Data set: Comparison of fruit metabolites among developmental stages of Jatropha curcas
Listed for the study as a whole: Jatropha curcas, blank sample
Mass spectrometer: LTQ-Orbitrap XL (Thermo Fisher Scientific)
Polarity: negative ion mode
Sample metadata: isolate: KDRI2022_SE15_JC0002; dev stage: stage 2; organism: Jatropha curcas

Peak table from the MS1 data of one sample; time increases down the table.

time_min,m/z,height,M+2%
8.65,568.070,7.2e5,-
8.65,570.067,4.8e5,-
8.65,440.927,4.2e5,49
8.65,1178.427,3.5e5,-
8.65,304.112,1.5e5,-
8.65,1449.790,1.4e5,-
8.65,1147.689,1.1e5,-
8.68,394.107,1.0e6,-
8.68,438.930,3.3e5,-
8.68,962.495,1.4e5,-
8.68,353.019,1.3e5,-
8.68,1049.286,1.1e5,69
8.71,395.045,1.3e5,-
8.71,274.980,1.2e5,-
8.71,225.056,1.1e5,-
8.80,191.014,2.0e5,-
8.82,533.134,1.4e5,-
8.85,407.003,3.4e5,-
8.85,436.965,1.1e5,-
8.88,805.413,4.6e5,-
8.88,523.092,2.7e5,-
8.88,997.440,1.4e5,-
8.88,191.025,1.4e5,-
8.91,191.015,4.3e5,-
8.91,154.998,1.1e5,-
8.91,406.031,1.0e5,-
8.94,191.024,2.8e5,-
8.94,1023.349,1.7e5,-
8.94,191.010,1.5e5,-
8.94,191.008,1.2e5,-
8.96,288.986,4.1e5,-
8.96,191.023,3.1e5,-
8.99,627.983,3.1e5,-
9.02,613.027,8.0e5,8
9.02,173.009,5.3e5,-
9.02,191.015,3.2e5,-
9.02,597.053,2.9e5,-
9.02,599.030,2.5e5,-
9.02,191.012,2.0e5,-
9.02,191.027,1.9e5,-
9.02,191.028,1.0e5,-
9.05,405.027,6.1e5,-
9.05,435.957,2.5e5,-
9.05,191.003,1.0e5,-
9.08,1022.347,4.6e5,-
9.08,673.087,1.1e5,-
9.08,422.999,1.0e5,-
9.25,251.040,1.0e5,-
9.30,225.056,2.3e5,-
9.30,208.054,2.1e5,-
9.30,225.056,1.3e5,-
9.30,274.980,1.3e5,-
9.36,264.967,7.6e5,-
9.36,349.105,6.9e5,-
9.36,438.930,3.1e5,-
9.36,660.396,1.5e5,-
9.36,962.495,1.3e5,-
9.39,266.964,5.8e5,-
9.39,215.032,2.0e5,-
9.42,1179.430,1.9e5,-
9.45,394.107,9.4e5,5
9.45,528.164,5.0e5,-
9.45,440.927,4.6e5,-
9.45,399.024,3.0e5,59
9.45,350.097,1.9e5,-
9.45,1448.786,1.4e5,-
9.45,1049.287,1.2e5,-
9.47,875.323,6.4e5,14
9.47,698.213,2.4e5,-
9.47,387.113,1.6e5,-
9.47,164.950,1.3e5,-
9.50,659.392,4.3e5,-
9.50,304.112,1.5e5,-
9.50,112.985,1.1e5,-
9.50,572.064,1.0e5,-
9.53,207.059,7.8e5,-
9.53,384.078,1.7e5,-
9.53,128.959,1.5e5,-
9.53,529.167,1.1e5,-
9.53,322.122,1.1e5,-
9.56,697.210,7.9e5,-
9.56,568.070,6.9e5,68
9.56,337.077,5.9e5,-
9.56,1145.683,4.6e5,25
9.56,1178.426,3.6e5,-
9.56,797.218,2.8e5,-
9.56,442.924,2.0e5,-
9.56,721.202,1.3e5,-
9.56,1319.646,1.3e5,63
9.59,549.165,9.9e5,-
9.59,133.050,6.0e5,-
9.59,503.160,3.3e5,-
9.59,346.055,1.8e5,-
9.59,283.103,1.6e5,-
9.59,1031.292,1.0e5,-
9.62,171.030,9.2e5,-
9.62,662.100,8.0e5,-
9.62,313.113,3.1e5,-
9.62,461.151,2.8e5,-
9.62,145.050,2.1e5,-
9.62,331.066,2.0e5,-
9.62,134.054,1.9e5,-
9.62,135.030,1.9e5,-
9.62,160.061,1.5e5,-
9.62,269.087,1.4e5,-
9.65,854.126,9.5e5,-
9.65,915.244,2.8e5,-
9.68,173.009,6.4e5,-
9.68,523.092,6.1e5,-
9.68,191.011,1.5e5,-
9.68,673.087,1.3e5,-
9.70,147.030,3.5e5,-
9.70,288.986,3.1e5,-
9.70,597.053,2.7e5,-
9.70,627.983,2.6e5,-
9.70,435.957,1.7e5,-
9.70,438.043,1.1e5,-
9.73,613.027,5.2e5,-
9.73,191.015,3.7e5,-
9.73,599.030,2.1e5,-
9.73,628.991,1.9e5,-
9.73,191.009,1.4e5,-
9.73,191.031,1.1e5,-
9.76,421.001,9.4e5,6
9.76,405.027,6.4e5,-
9.76,805.413,4.5e5,-
9.76,407.003,3.0e5,-
9.76,997.440,1.4e5,-
9.76,154.998,1.3e5,-
9.79,685.144,1.3e5,-
9.84,295.103,1.2e5,-
9.93,191.056,7.4e5,-
9.96,264.967,9.2e5,-
9.96,133.014,8.8e5,-
9.96,159.030,6.2e5,-
9.96,266.964,6.0e5,-
9.96,399.024,3.7e5,-
9.96,193.035,2.9e5,-
9.96,401.021,2.2e5,-
9.96,195.051,1.7e5,-
9.96,253.056,1.3e5,-
9.96,386.075,1.0e5,-
9.99,160.061,7.5e5,-
9.99,215.032,2.8e5,-
10.02,387.113,1.5e5,-
10.05,254.114,2.0e5,-
10.11,283.103,1.6e5,-
10.11,158.046,1.3e5,-
10.11,680.174,1.3e5,-
10.11,243.062,1.2e5,-
10.11,322.122,1.1e5,-
10.14,162.953,8.1e5,-
10.16,482.159,1.3e5,-
10.19,1146.686,3.6e5,-
10.19,208.063,1.2e5,-
10.25,177.040,3.9e5,-
10.25,1320.650,1.3e5,-
10.25,833.356,1.2e5,-
10.25,169.025,1.1e5,-
10.28,128.959,1.7e5,-
10.28,164.950,1.5e5,-
10.28,493.118,1.3e5,-
10.28,330.119,1.0e5,-
10.31,1145.683,5.4e5,-
10.31,572.064,1.4e5,-
10.31,1450.793,1.1e5,-
10.34,350.097,2.3e5,-
10.34,172.061,2.3e5,-
10.34,243.098,1.7e5,-
10.37,151.007,1.3e5,-
10.40,204.087,4.9e5,-
10.40,1147.689,1.4e5,-
10.40,1321.646,1.2e5,-
10.49,528.164,5.8e5,-
10.49,128.035,4.7e5,-
10.49,442.924,2.8e5,-
10.52,1178.426,5.0e5,-
10.52,962.495,1.9e5,-
10.52,865.294,1.6e5,-
10.52,1319.646,1.6e5,-
10.52,225.064,1.6e5,-
10.52,477.143,1.1e5,-
10.58,384.078,2.8e5,-
10.58,633.124,1.1e5,-
10.61,129.019,3.9e5,-
10.61,649.098,1.6e5,-
10.66,349.105,9.5e5,-
10.75,222.956,5.8e5,-
10.75,1179.430,2.7e5,-
10.75,1449.789,1.8e5,-
10.78,169.025,2.1e5,-
10.81,660.396,2.1e5,-
10.81,481.061,2.0e5,-
10.84,172.061,1.9e5,-
10.96,699.205,1.0e5,-
11.02,333.057,1.8e5,-
11.02,594.175,1.2e5,-
11.08,129.019,3.7e5,-
11.11,262.056,1.2e5,-
11.11,110.025,1.1e5,-
11.19,465.098,4.0e5,-
11.25,221.962,3.0e5,-
11.34,205.035,3.9e5,-
11.34,1049.286,1.4e5,-
11.34,112.985,1.3e5,-
11.40,875.323,8.6e5,-
11.40,326.012,1.7e5,-
11.40,204.087,1.6e5,-
11.43,440.927,6.8e5,-
11.43,659.392,5.8e5,-
11.43,438.930,5.1e5,-
11.43,1448.786,2.1e5,-
11.43,304.112,2.1e5,-
11.43,571.070,1.9e5,-
11.43,295.103,1.8e5,-
11.46,187.024,4.0e5,-
11.49,131.035,2.3e5,-
11.49,175.024,1.1e5,-
11.55,381.066,1.0e5,-
11.58,262.056,2.2e5,-
11.58,219.077,1.1e5,-
11.60,465.098,6.9e5,-
11.60,463.145,1.2e5,-
11.63,391.098,8.6e5,-
11.63,487.130,6.8e5,-
11.63,188.056,5.7e5,-
11.63,306.057,5.3e5,-
11.63,205.035,4.9e5,-
11.63,389.119,4.8e5,-
11.63,432.125,4.8e5,-
11.63,111.020,4.3e5,-
11.63,200.056,4.1e5,-
11.63,333.057,4.1e5,-
11.63,533.135,3.9e5,-
11.63,523.107,3.7e5,23
11.63,341.029,2.9e5,-
11.63,110.025,2.9e5,-
11.63,467.024,2.5e5,-
11.63,377.083,2.0e5,-
11.63,357.054,1.4e5,-
11.63,341.038,1.3e5,-
11.63,373.028,1.2e5,-
11.63,333.093,1.2e5,-
11.63,610.180,1.2e5,-
11.63,290.064,1.0e5,-
11.66,145.050,4.9e5,-
11.69,430.109,2.6e5,-
11.69,421.145,1.2e5,-
11.69,567.166,1.1e5,-
11.75,177.076,2.8e5,-
11.78,737.233,4.4e5,-
11.78,383.113,2.1e5,-
11.78,189.040,1.3e5,-
11.81,611.144,3.6e5,-
11.81,539.124,1.1e5,-
11.81,842.227,1.0e5,-
11.84,295.103,4.8e5,-
11.84,339.056,2.3e5,-
11.84,345.177,1.1e5,-
11.86,118.022,6.9e5,-
11.86,947.344,4.1e5,14
11.86,235.045,4.0e5,-
11.86,336.988,3.7e5,-
11.86,338.985,2.6e5,-
11.86,731.413,2.2e5,-
11.86,257.027,2.0e5,-
11.86,273.001,1.9e5,-
11.89,297.082,4.0e5,-
11.89,449.092,3.6e5,-
11.89,304.067,1.0e5,-
11.92,142.051,7.7e5,-
11.92,186.040,3.7e5,-
11.92,325.113,2.8e5,-
11.92,535.149,1.9e5,-
11.92,182.993,1.1e5,-
11.92,159.066,1.0e5,-
11.92,895.254,1.0e5,-
11.95,945.291,1.3e5,-
11.95,258.145,1.1e5,-
11.98,827.264,2.3e5,-
11.98,217.119,1.2e5,-
12.01,873.270,2.2e5,-
12.01,570.138,1.9e5,-
12.01,401.092,1.3e5,-
12.01,553.102,1.2e5,-
12.01,443.066,1.2e5,-
12.01,173.082,1.2e5,-
12.04,695.163,1.7e5,-
12.04,316.150,1.1e5,-
12.04,678.127,1.1e5,-
12.04,396.114,1.1e5,-
12.04,260.023,1.0e5,-
12.07,231.134,1.1e5,-
12.07,777.227,1.1e5,-
12.10,180.066,2.7e5,-
12.10,298.069,1.7e5,-
12.10,572.064,1.1e5,-
12.13,897.270,2.6e5,-
12.13,346.161,1.1e5,-
12.16,302.171,2.8e5,-
12.16,328.103,1.9e5,-
12.19,506.150,3.9e5,-
12.19,680.175,3.4e5,-
12.19,576.155,1.2e5,-
12.22,336.129,6.3e5,-
12.22,515.160,5.5e5,-
12.22,685.181,5.4e5,8
12.22,204.087,4.3e5,-
12.22,290.087,3.0e5,-
12.22,523.185,2.6e5,-
12.22,130.051,1.9e5,-
12.22,394.045,1.6e5,-
12.22,349.161,1.3e5,-
12.22,208.063,1.1e5,-
12.22,338.966,1.1e5,-
12.22,553.195,1.0e5,-
12.25,295.066,4.0e5,-
12.25,242.066,3.3e5,-
12.25,245.114,2.8e5,-
12.28,133.050,8.7e5,-
12.28,779.244,8.0e5,12
12.28,510.153,7.3e5,-
12.28,101.024,6.6e5,-
12.28,381.014,3.0e5,-
12.28,383.011,2.1e5,-
12.28,1035.323,2.0e5,-
12.28,729.398,1.6e5,-
12.28,417.198,1.4e5,-
12.31,323.097,4.5e5,-
12.31,277.056,4.1e5,-
12.31,143.035,3.9e5,-
12.31,241.038,2.7e5,-
12.31,341.108,1.3e5,-
12.31,466.108,1.0e5,-
12.33,465.115,6.3e5,-
12.33,647.202,4.4e5,-
12.33,945.328,3.1e5,-
12.36,573.075,9.4e5,5
12.36,134.047,6.1e5,-
12.36,428.141,4.5e5,-
12.36,351.140,1.4e5,-
12.36,186.040,1.3e5,-
12.39,329.084,3.8e5,-
12.39,313.091,2.0e5,-
12.39,356.084,1.8e5,-
12.39,364.056,1.7e5,-
12.39,569.161,1.3e5,-
12.39,314.135,1.0e5,-
12.42,266.089,4.1e5,-
12.42,606.224,3.9e5,-
12.42,231.098,3.8e5,-
12.42,515.066,1.9e5,-
12.42,414.161,1.7e5,-
12.45,297.118,9.7e5,-
12.45,598.162,9.2e5,-
12.45,147.066,3.8e5,-
12.45,600.221,1.0e5,-
12.48,205.035,4.2e5,-
12.48,447.077,3.2e5,-
12.48,573.627,1.6e5,-
12.48,189.088,1.1e5,-
12.48,574.139,1.0e5,-
12.51,537.108,3.6e5,-
12.51,309.118,1.5e5,-
12.54,681.178,1.0e6,4
12.54,671.202,8.5e5,-
12.54,169.014,4.7e5,-
12.54,151.003,3.2e5,-
12.54,429.033,2.8e5,-
12.54,554.035,2.3e5,-
12.54,1003.275,1.7e5,-
12.54,555.029,1.6e5,-
12.54,682.169,1.3e5,-
12.54,449.093,1.3e5,-
12.54,847.140,1.2e5,-
12.54,202.072,1.2e5,-
12.56,641.192,2.9e5,-
12.56,1161.392,2.1e5,-
12.56,521.161,1.6e5,-
12.56,726.135,1.5e5,-
12.56,701.096,1.2e5,-
12.56,331.044,1.1e5,-
12.56,466.091,1.0e5,-
12.59,699.116,6.4e5,-
12.59,333.074,3.1e5,-
12.59,661.125,1.2e5,-
12.59,753.135,1.1e5,-
12.61,421.061,5.1e5,-
12.61,331.074,4.4e5,-
12.61,331.051,2.4e5,-
12.61,331.080,2.3e5,-
12.61,701.113,1.7e5,-
12.61,1335.805,1.2e5,-
12.61,663.231,1.2e5,-
12.61,331.035,1.1e5,-
12.61,663.207,1.0e5,-
12.64,534.145,2.6e5,-
12.64,523.093,2.0e5,-
12.64,663.101,1.9e5,-
12.64,1013.252,1.9e5,-
